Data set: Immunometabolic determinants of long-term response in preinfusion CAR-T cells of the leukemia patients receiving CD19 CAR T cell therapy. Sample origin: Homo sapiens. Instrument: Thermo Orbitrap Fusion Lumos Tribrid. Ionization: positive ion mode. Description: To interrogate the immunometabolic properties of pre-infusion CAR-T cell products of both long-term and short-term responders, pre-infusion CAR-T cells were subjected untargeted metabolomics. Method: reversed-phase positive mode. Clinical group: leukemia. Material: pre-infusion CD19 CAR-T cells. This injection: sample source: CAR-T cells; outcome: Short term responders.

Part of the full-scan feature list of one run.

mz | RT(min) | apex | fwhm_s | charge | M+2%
139.9878 | 8.64 | 9.5e5 | 4 | - | -
428.3737 | 8.64 | 8.7e5 | 3 | 1 | -
327.0784 | 8.64 | 3.1e5 | 2 | - | -
429.2480 | 8.66 | 1.4e5 | 3 | - | -
123.0552 | 8.67 | 7.9e5 | 5 | - | -
243.2022 | 8.68 | 2.3e5 | 15 | - | -
312.3626 | 8.68 | 2.1e5 | 3 | - | -
225.2034 | 8.68 | 1.4e5 | 22 | - | -
454.3894 | 8.69 | 1.7e5 | 2 | - | -
605.5508 | 8.70 | 4.4e5 | 40 | - | -
297.2427 | 8.71 | 7.6e5 | 3 | 1 | -
279.2319 | 8.71 | 6.2e5 | 3 | - | -
528.3090 | 8.71 | 2.8e5 | 3 | - | -
544.3400 | 8.72 | 4.9e5 | 3 | 1 | -
311.2220 | 8.73 | 2.5e5 | 3 | - | -
812.5424 | 8.73 | 1.9e5 | 31 | 1 | -
124.0523 | 8.74 | 8.9e5 | 7 | - | -
835.6665 | 8.74 | 2.2e5 | 50 | - | -
733.6153 | 8.75 | 2.8e5 | 53 | - | -
117.0559 | 8.75 | 1.7e5 | 26 | - | -
640.6505 | 8.75 | 1.4e5 | 40 | - | -
200.2009 | 8.76 | 3.3e5 | 5 | - | -
614.6436 | 8.76 | 1.4e5 | 45 | - | -
520.3401 | 8.76 | 2.2e5 | 4 | - | -
399.1937 | 8.76 | 1.8e5 | 2 | - | -
321.2425 | 8.76 | 1.6e5 | 6 | - | -
822.6327 | 8.76 | 1.4e5 | 56 | - | -
282.2793 | 8.77 | 1.9e5 | 5 | - | -
269.2111 | 8.77 | 1.7e5 | 4 | - | -
243.2036 | 8.78 | 2.9e5 | 29 | - | -
606.5542 | 8.78 | 1.9e5 | 32 | - | -
251.2006 | 8.78 | 1.6e5 | 4 | - | -
267.1721 | 8.79 | 5.9e5 | 3 | - | -
554.2881 | 8.79 | 2.0e5 | 3 | - | -
117.0521 | 8.79 | 1.4e5 | 32 | - | -
235.1695 | 8.82 | 6.6e5 | 4 | - | -
178.2827 | 8.82 | 6.2e5 | 5 | - | -
249.1850 | 8.82 | 1.8e5 | 3 | - | -
223.1878 | 8.82 | 1.7e5 | 28 | - | -
447.0994 | 8.82 | 1.4e5 | 8 | - | -
